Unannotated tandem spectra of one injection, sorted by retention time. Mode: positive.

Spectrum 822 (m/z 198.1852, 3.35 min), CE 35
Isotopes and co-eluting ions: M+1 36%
peakList <- data.frame(mz = c(57.0707, 62.9565, 69.0706, 81.0704, 83.0861, 107.0858, 135.9209, 138.0913, 152.1070, 198.1853),
  intensity = c(28, 21, 45, 29, 50, 24, 21, 25, 38, 999))

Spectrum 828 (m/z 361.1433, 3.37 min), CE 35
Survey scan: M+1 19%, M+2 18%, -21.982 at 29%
peakList <- data.frame(mz = c(62.9199, 125.9216, 147.0087, 192.0667, 212.0949, 215.0766, 301.2399, 349.9358),
  intensity = c(53, 59, 999, 666, 374, 67, 67, 56))

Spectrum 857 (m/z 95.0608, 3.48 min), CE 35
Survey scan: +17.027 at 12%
peakList <- data.frame(mz = c(53.9982, 54.0346, 65.0800, 67.0548, 68.0502, 72.0285, 95.0609),
  intensity = c(149, 137, 49, 138, 115, 171, 999))

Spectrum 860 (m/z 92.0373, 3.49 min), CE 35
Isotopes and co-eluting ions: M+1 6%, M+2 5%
peakList <- data.frame(mz = c(50.9762, 52.0190, 60.8885, 65.0267, 66.0219, 72.0089, 92.0374),
  intensity = c(72, 999, 67, 212, 82, 65, 139))

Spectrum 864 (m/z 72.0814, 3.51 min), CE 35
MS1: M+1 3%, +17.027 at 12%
peakList <- data.frame(mz = c(53.0394, 55.0550, 56.0502, 57.0581, 72.0814),
  intensity = c(6, 233, 8, 86, 999))

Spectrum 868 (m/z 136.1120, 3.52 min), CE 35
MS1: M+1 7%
peakList <- data.frame(mz = c(121.0889, 136.1121),
  intensity = c(20, 999))

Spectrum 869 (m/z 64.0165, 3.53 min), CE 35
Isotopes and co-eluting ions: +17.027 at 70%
peakList <- data.frame(mz = c(53.0190, 56.0782, 56.3528, 57.0641, 64.0189),
  intensity = c(693, 557, 689, 651, 999))

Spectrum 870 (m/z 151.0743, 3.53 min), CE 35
peakList <- data.frame(mz = c(94.0404, 95.0438, 124.0700, 151.0744),
  intensity = c(22, 33, 20, 999))

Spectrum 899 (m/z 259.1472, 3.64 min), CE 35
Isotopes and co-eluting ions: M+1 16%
peakList <- data.frame(mz = c(59.0612, 59.9952, 68.9464, 133.1011, 203.1072, 203.1793, 217.1587, 218.8087, 231.1737),
  intensity = c(407, 240, 232, 324, 255, 271, 902, 999, 634))

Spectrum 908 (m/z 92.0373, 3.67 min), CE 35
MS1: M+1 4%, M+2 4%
peakList <- data.frame(mz = c(52.0190, 56.0874, 65.0267, 66.0220, 71.0974, 80.9227, 92.0373),
  intensity = c(999, 59, 118, 71, 56, 52, 147))

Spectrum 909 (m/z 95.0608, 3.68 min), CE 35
peakList <- data.frame(mz = c(53.9982, 54.0345, 64.9506, 67.0549, 68.0501, 72.0284, 95.0608),
  intensity = c(140, 202, 55, 93, 120, 51, 999))

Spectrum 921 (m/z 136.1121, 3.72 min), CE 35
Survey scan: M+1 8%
peakList <- data.frame(mz = c(121.0887, 136.1121),
  intensity = c(22, 999))

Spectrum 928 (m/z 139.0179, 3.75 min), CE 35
peakList <- data.frame(mz = c(56.9655, 64.9142, 68.0117, 97.8654, 111.0556, 111.0920, 121.0398),
  intensity = c(999, 292, 330, 354, 417, 545, 798))

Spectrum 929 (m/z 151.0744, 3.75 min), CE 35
peakList <- data.frame(mz = c(94.0403, 95.0437, 124.0699, 151.0744),
  intensity = c(21, 38, 36, 999))

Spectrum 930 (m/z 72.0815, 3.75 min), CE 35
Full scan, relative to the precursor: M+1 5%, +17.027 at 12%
peakList <- data.frame(mz = c(53.0394, 55.0550, 56.0503, 57.0581, 72.0815),
  intensity = c(6, 219, 9, 76, 999))

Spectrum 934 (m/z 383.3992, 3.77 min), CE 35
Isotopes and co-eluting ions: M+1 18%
peakList <- data.frame(mz = c(101.9980, 145.0859, 193.1334, 204.7600, 218.8421, 313.1759, 352.3617),
  intensity = c(138, 234, 999, 217, 133, 292, 150))

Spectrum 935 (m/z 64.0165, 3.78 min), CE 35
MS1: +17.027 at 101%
peakList <- data.frame(mz = c(50.8155, 57.2872, 64.0187),
  intensity = c(346, 359, 999))

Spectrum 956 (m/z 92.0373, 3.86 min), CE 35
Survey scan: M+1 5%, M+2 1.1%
peakList <- data.frame(mz = c(52.0190, 62.9647, 65.0267, 66.0220, 92.0375),
  intensity = c(999, 67, 154, 87, 168))

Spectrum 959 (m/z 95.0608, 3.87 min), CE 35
peakList <- data.frame(mz = c(53.9982, 54.0346, 61.8934, 67.0549, 68.0501, 72.0285, 77.9925, 95.0608),
  intensity = c(95, 143, 39, 114, 131, 119, 58, 999))

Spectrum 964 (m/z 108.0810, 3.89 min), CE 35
peakList <- data.frame(mz = c(67.0549, 81.0327, 108.0811),
  intensity = c(15, 9, 999))

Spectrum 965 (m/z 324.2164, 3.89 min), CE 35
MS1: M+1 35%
peakList <- data.frame(mz = c(53.9221, 104.8878, 135.1173, 190.1975, 301.9969),
  intensity = c(691, 999, 737, 751, 729))

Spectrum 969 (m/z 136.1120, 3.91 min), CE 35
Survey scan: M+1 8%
peakList <- data.frame(mz = c(121.0888, 136.1120),
  intensity = c(22, 999))

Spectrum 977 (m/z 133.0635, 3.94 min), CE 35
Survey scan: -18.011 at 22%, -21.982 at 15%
peakList <- data.frame(mz = c(63.9445, 72.0814, 84.8873),
  intensity = c(961, 999, 971))

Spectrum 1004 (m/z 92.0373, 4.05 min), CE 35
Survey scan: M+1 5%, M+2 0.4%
peakList <- data.frame(mz = c(52.0190, 53.0040, 65.0266, 69.9496, 77.0203, 92.0374),
  intensity = c(999, 76, 147, 71, 74, 97))

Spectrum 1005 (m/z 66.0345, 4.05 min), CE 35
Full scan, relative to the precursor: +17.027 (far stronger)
peakList <- data.frame(mz = c(50.2019, 51.9602, 53.2078, 54.1425, 54.7765, 55.5560, 55.9086, 59.5119, 62.1258, 66.0346),
  intensity = c(18, 21, 18, 20, 23, 21, 21, 23, 18, 999))

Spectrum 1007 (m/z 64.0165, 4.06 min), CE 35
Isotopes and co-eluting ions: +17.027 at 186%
peakList <- data.frame(mz = c(62.1390, 64.0188),
  intensity = c(350, 999))

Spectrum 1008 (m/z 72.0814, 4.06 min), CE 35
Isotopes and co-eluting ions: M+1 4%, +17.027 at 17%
peakList <- data.frame(mz = c(55.0550, 56.0502, 57.0581, 72.0814),
  intensity = c(214, 8, 73, 999))

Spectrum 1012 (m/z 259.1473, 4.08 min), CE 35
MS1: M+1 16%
peakList <- data.frame(mz = c(57.0707, 133.1009, 171.1166, 175.1119, 189.1637, 199.1482, 217.1585, 220.8194, 231.1742, 241.1586),
  intensity = c(209, 187, 230, 243, 227, 322, 999, 665, 413, 293))

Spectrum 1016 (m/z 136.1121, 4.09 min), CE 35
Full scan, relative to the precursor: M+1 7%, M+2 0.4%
peakList <- data.frame(mz = c(121.0889, 136.1121),
  intensity = c(20, 999))

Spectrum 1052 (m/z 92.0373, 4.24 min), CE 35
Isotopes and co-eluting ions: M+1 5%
peakList <- data.frame(mz = c(52.0190, 65.0269, 66.0220, 73.9349, 73.9745, 73.9835, 92.0375),
  intensity = c(999, 139, 81, 80, 69, 77, 151))

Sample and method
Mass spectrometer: Q Exactive
Material: standard mix of compounds in water
Method: HILIC positive mode DDA
Run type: standard
This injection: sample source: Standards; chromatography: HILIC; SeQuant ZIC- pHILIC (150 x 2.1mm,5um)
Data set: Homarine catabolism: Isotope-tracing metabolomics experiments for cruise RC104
